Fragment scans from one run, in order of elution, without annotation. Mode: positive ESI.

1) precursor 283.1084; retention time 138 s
55.0542:78
58.9592:100
67.0530:31
77.9992:29
84.9599:50
88.9514:34
115.9921:33
120.8847:42
144.8873:48
178.9594:33

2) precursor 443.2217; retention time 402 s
69.0448:11
96.0554:4
148.0614:2
177.0883:100
178.0911:11
179.0957:1
191.1033:1
193.1197:1
207.0991:2
221.1130:3

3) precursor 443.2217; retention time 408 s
61.0080:6
65.9644:5
69.0435:8
87.0011:7
133.0617:6
162.0529:6
163.0717:12
177.0877:100
178.0895:9
197.0617:6

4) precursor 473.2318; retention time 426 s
52.9984:10
101.0568:8
122.0933:12
130.0612:13
177.0875:100
178.0910:19
191.1026:9
221.1140:23
273.8593:9
302.0681:8

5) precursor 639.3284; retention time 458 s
185.0484:7
249.1040:9
263.1227:10
293.1326:57
294.1357:11
305.1335:7
325.1568:14
337.1587:100
338.1617:22
494.2319:12

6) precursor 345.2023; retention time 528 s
56.9630:89
65.0386:84
67.0544:69
74.0597:71
84.9599:100
101.0548:77
102.0335:99
125.9847:72
165.0789:93
242.1279:87

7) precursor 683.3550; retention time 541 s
73.0456:4
108.0782:4
154.9430:6
162.1318:3
178.0868:3
337.1585:100
338.1634:15
339.1661:3
341.0173:5
369.1814:16

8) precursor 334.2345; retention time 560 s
57.0701:75
65.0393:82
67.0536:83
83.0721:84
115.0553:79
134.9885:78
136.0989:96
153.0669:77
171.1034:75
302.1039:100

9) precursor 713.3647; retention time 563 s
70.0140:10
177.0868:8
262.1053:7
307.1482:12
337.1588:90
338.1630:16
367.1687:100
368.1719:28
369.1820:17
399.1947:12

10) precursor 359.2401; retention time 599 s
56.9642:76
70.0127:74
81.0444:56
84.9584:63
91.0540:100
102.1267:60
128.0498:50
165.0452:57
202.0759:78
269.1292:67

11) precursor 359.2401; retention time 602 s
56.9638:95
57.0317:54
57.0689:77
91.0542:100
117.0702:57
125.0688:76
128.0614:57
139.0502:60
142.0792:79
218.0007:60

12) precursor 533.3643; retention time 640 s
73.0455:7
82.0651:8
83.0728:7
127.0836:6
147.0649:8
154.1599:7
239.9096:7
372.9692:6
391.1859:7
533.3639:100

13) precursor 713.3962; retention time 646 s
131.0295:7
193.1695:8
194.1775:11
232.1916:25
249.1954:24
250.2001:7
281.1659:7
308.1777:100
309.1827:23
352.2020:17

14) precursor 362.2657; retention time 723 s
56.9634:78
58.0649:99
59.0619:96
69.0697:83
84.9599:90
87.0015:100
95.0850:96
102.0375:79
140.9176:90
216.0947:87

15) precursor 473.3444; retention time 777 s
59.0479:20
70.0100:19
73.0288:23
84.9599:24
125.0654:12
129.0509:16
217.1119:13
305.1558:17
319.1953:12
473.3443:100

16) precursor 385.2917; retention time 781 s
65.0369:90
67.0538:76
69.0677:71
91.0530:79
96.9352:81
106.0617:84
122.0964:92
189.0578:90
198.1326:100
198.8313:78

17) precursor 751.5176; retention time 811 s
569.3145:1
751.5172:100

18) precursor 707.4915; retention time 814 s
525.2853:1
707.4909:100

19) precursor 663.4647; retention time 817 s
57.0696:1
327.0764:1
383.1383:2
439.2010:2
440.2051:1
481.2602:2
482.2640:1
495.2639:1
663.4641:100

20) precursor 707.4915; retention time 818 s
70.0108:1
79.0160:1
303.1366:1
496.9992:1
525.2847:2
565.1206:1
707.4891:100

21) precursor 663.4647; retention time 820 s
57.0693:2
327.0784:2
383.1399:3
439.2031:3
440.2064:1
481.2596:2
495.2646:2
496.2657:1
663.4641:100

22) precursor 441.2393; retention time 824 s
56.9659:71
84.9602:98
102.0182:76
111.0177:100
117.0549:65
144.0443:74
173.0853:96
197.0680:67
203.0585:74
364.7217:98

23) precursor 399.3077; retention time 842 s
57.0689:55
83.0835:69
91.0536:100
97.9916:66
108.0456:66
108.9244:64
119.0845:67
123.0778:61
205.1006:60
297.0896:52

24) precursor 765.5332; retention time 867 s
102.1273:1
569.3155:1
765.5325:100

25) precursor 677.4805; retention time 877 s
481.2595:2
677.4805:100

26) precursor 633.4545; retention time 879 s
437.2342:3
633.4540:100

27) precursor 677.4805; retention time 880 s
81.0699:1
133.1003:1
315.0916:1
383.1307:1
422.8306:1
439.1993:1
481.2581:1
495.2641:1
636.3979:1
677.4797:100

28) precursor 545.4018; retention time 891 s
56.9643:3
83.0154:1
83.0849:2
90.9760:1
97.9675:2
110.9751:1
293.1784:43
294.1808:6
349.1812:5
545.4008:100

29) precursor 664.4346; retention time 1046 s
164.0676:21
237.0883:100
238.0912:18
383.1400:15
439.2013:14
440.2070:13
502.3262:16
530.3221:38
531.3253:30
545.3434:13

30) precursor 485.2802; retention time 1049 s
60.0810:69
71.0593:43
82.9434:42
83.0482:66
90.9748:100
91.0526:75
184.8890:65
187.0695:55
242.1875:40
255.1576:46

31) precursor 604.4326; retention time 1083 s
81.0189:25
148.0359:11
150.0894:8
151.0594:9
164.0678:41
175.0736:9
275.2354:10
442.3283:27
470.3230:100
471.3257:40

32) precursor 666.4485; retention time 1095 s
81.0172:10
90.9762:15
164.0680:28
237.0886:100
238.0893:15
275.2312:15
504.3449:12
532.3387:37
533.3405:20
547.3645:10

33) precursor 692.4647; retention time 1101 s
81.0175:11
151.0596:12
164.0679:27
237.0879:100
238.0904:20
530.3582:10
558.3534:53
559.3565:23
573.3768:10
692.4606:12

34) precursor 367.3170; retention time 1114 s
57.0685:7
59.0302:25
102.0342:9
122.0056:9
123.0122:7
165.9783:53
166.9851:100
199.9718:6
246.1257:6
296.1321:12

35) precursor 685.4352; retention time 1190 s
73.0447:1
90.9770:1
101.0717:1
102.1273:2
299.1914:1
341.0101:1
401.9725:1
574.6462:1
685.4343:100

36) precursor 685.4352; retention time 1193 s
102.1276:1
233.0166:1
685.4349:100

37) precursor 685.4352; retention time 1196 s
102.1271:1
121.0492:1
685.4338:100

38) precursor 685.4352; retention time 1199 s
102.1272:1
685.4345:100

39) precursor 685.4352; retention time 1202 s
101.0711:1
102.1278:1
104.1083:1
121.0510:2
685.4341:100

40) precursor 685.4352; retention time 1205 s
102.1276:1
121.0501:3
123.0430:1
158.9637:1
197.0784:1
266.2866:1
287.0039:1
320.8619:1
630.3679:1
685.4343:100

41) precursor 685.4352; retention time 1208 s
102.1266:2
121.0513:4
122.0975:1
184.8884:2
207.0316:2
266.9969:1
413.2928:1
550.6213:1
613.3230:1
685.4344:100

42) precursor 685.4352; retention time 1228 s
59.0582:7
73.0446:18
90.9768:18
102.1271:19
119.0574:6
207.0308:6
213.1255:6
279.9526:7
343.0153:8
685.4344:100

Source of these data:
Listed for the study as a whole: bacterial community associated with wheatgrass, Agropyron cristatum
MS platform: Agilent iFunnel 6550 Q-ToF LC/MS System
Study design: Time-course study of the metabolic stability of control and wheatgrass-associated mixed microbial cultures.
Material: mixed microbial culture
Project: Metabolic output from Wheatgrass Mixed Microbial Culture
Keywords: stability, MMC
